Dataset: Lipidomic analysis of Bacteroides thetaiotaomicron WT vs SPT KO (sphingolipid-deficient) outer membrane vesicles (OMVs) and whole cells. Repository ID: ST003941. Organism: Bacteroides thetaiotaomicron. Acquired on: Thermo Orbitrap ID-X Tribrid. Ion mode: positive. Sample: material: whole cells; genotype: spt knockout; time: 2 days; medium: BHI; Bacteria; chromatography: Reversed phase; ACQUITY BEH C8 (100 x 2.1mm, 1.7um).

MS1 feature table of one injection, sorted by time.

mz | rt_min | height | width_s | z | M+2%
1271.972 | 13.40 | 1.1e5 | 19 | - | -
398.884 | 13.40 | 1.0e5 | 51 | - | -
674.811 | 13.40 | 9.9e4 | 25 | - | -
768.769 | 13.40 | 6.2e4 | 5 | - | -
682.794 | 13.40 | 5.7e4 | 5 | - | -
534.858 | 13.40 | 5.2e4 | 12 | - | -
673.782 | 13.40 | 4.8e4 | 6 | - | -
616.825 | 13.41 | 1.7e5 | 67 | - | -
361.866 | 13.41 | 4.9e4 | 15 | - | -
646.780 | 13.42 | 2.3e5 | 65 | - | -
232.928 | 13.42 | 1.9e5 | 2 | - | -
844.725 | 13.42 | 1.4e5 | 38 | - | -
884.739 | 13.42 | 1.2e5 | 35 | - | -
600.818 | 13.42 | 9.8e4 | 19 | - | -
612.840 | 13.42 | 9.6e4 | 66 | - | -
594.801 | 13.42 | 5.3e4 | 2 | - | -
529.821 | 13.42 | 5.3e4 | 4 | - | -
450.873 | 13.42 | 1.6e5 | 115 | - | -
346.908 | 13.42 | 1.5e5 | 136 | - | -
734.749 | 13.42 | 1.3e5 | 33 | - | -
796.770 | 13.42 | 1.2e5 | 51 | - | -
427.882 | 13.42 | 1.1e5 | 47 | - | -
659.288 | 13.42 | 9.6e4 | 70 | - | -
655.464 | 13.42 | 6.6e4 | 7 | - | -
829.748 | 13.42 | 5.4e4 | 4 | - | -
748.764 | 13.43 | 1.6e5 | 21 | - | -
476.865 | 13.43 | 1.4e5 | 60 | - | -
662.788 | 13.43 | 1.2e5 | 15 | - | -
552.837 | 13.43 | 9.8e4 | 19 | - | -
200.938 | 13.43 | 8.7e4 | 36 | - | -
560.830 | 13.43 | 8.2e4 | 25 | - | -
506.858 | 13.43 | 8.0e4 | 43 | - | -
436.905 | 13.43 | 4.8e4 | 4 | - | -
562.854 | 13.44 | 2.9e5 | 66 | - | -
638.840 | 13.44 | 2.0e5 | 59 | - | -
637.306 | 13.44 | 1.1e5 | 214 | - | -
1290.002 | 13.44 | 6.4e4 | 14 | - | -
980.699 | 13.44 | 6.1e4 | 5 | - | -
480.887 | 13.44 | 6.0e4 | 46 | - | -
737.782 | 13.44 | 5.2e4 | 19 | - | -
